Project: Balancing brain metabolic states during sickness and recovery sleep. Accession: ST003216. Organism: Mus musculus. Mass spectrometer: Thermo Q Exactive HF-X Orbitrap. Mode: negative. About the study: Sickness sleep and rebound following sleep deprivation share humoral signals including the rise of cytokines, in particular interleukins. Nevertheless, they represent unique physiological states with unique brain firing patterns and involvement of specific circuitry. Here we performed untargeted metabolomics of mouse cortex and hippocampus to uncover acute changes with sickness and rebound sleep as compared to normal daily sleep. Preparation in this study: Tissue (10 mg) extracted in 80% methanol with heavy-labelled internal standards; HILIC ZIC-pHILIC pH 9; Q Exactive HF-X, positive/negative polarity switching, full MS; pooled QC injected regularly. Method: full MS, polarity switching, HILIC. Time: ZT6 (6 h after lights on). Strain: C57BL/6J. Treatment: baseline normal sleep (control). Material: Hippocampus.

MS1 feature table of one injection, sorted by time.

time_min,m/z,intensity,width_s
16.31,242.8949,4.6e5,11
16.31,116.9620,3.9e5,15
16.31,652.5966,3.9e5,8
16.31,476.7273,3.1e5,11
16.33,568.6525,6.1e5,11
16.33,308.8330,4.1e5,20
16.33,390.7786,4.0e5,19
16.33,664.6056,3.3e5,15
16.33,570.6499,3.0e5,11
16.33,362.8014,3.0e5,17
16.35,526.6928,7.1e5,16
16.35,444.7470,6.9e5,18
16.35,626.6497,3.3e5,15
16.36,252.8665,4.3e5,23
16.36,268.8789,3.1e5,23
16.38,94.9903,2.5e6,17
16.38,450.7810,4.2e5,18
16.40,101.0607,3.9e6,9
16.40,564.6488,4.7e5,15
16.42,115.0764,4.4e6,10
16.42,388.7806,1.3e6,19
16.42,174.9525,5.5e5,15
16.42,488.7369,4.4e5,18
16.42,528.6906,3.2e5,16
16.42,566.6469,3.1e5,15
16.44,138.0196,3.5e6,12
16.44,129.0920,2.3e6,11
16.46,540.7002,5.6e5,9
16.46,640.6571,3.7e5,6
16.48,502.7444,1.1e6,9
16.50,464.7881,1.7e6,9
16.50,716.6650,3.4e5,8
16.50,483.7662,3.2e5,7
16.52,196.9385,1.9e6,6
16.52,678.7089,5.1e5,8
16.52,486.7704,4.9e5,8
16.52,475.7794,3.2e5,6
16.52,456.8017,3.0e5,7
16.52,700.6913,3.0e5,8
16.53,426.8322,1.9e6,11
16.53,602.7969,9.4e5,12
16.53,640.7530,7.0e5,7
16.53,662.7351,3.9e5,6
16.53,428.8300,2.9e5,11
16.55,448.8144,9.0e5,10
16.55,234.8944,7.4e5,18
16.55,174.9621,6.6e5,11
16.57,191.0197,4.9e5,152
16.59,78.9590,3.3e6,16
16.59,388.8765,2.2e6,27
16.59,89.0244,1.1e6,16
16.59,624.7790,4.1e5,12
16.61,138.0196,3.6e6,9
16.61,94.9903,2.4e6,9
16.61,410.8583,1.2e6,23
16.61,174.9520,9.5e5,17
16.61,174.9747,7.7e5,28
16.61,174.9492,3.0e5,12
16.63,121.0294,4.0e6,8
16.63,96.9695,1.8e6,7
16.63,171.1391,1.4e6,9
16.63,174.9768,4.1e5,8
16.65,143.1076,3.0e6,11
16.65,564.8406,1.6e6,36
16.65,586.8227,8.9e5,24
16.65,115.0399,8.2e5,18
16.65,740.8056,3.7e5,32
16.68,73.0294,1.9e6,16
16.68,174.9371,7.5e5,9
16.70,116.9284,7.3e5,23
16.72,93.0345,3.6e6,28
16.72,96.9695,1.9e6,5
16.72,84.0090,1.5e6,9
16.72,394.8843,4.4e5,50
16.76,121.0294,4.1e6,8
16.76,196.9385,3.6e6,16
16.76,171.1390,1.5e6,30
16.78,157.1232,4.3e6,51
16.78,94.9902,2.6e6,12
16.78,134.0471,1.1e6,23
16.80,372.9023,2.4e6,151
16.80,176.9607,1.5e6,19
16.80,89.0243,9.0e5,3
16.80,174.9373,8.2e5,15
16.83,174.9360,3.2e5,8
16.85,89.0243,1.2e6,20
16.87,94.9806,4.3e6,8
16.87,275.8818,8.4e5,149
16.91,101.0607,4.2e6,28
16.91,138.0196,3.6e6,5
16.91,78.9590,3.4e6,20
16.91,143.1076,3.2e6,12
16.91,219.1753,2.7e6,29
16.91,112.0515,1.6e6,11
16.93,87.0451,3.2e6,10
16.93,96.9695,1.9e6,14
16.93,84.0090,1.5e6,15
16.93,93.0012,8.3e5,15
16.93,166.0511,3.0e5,517
16.95,121.0294,4.0e6,15
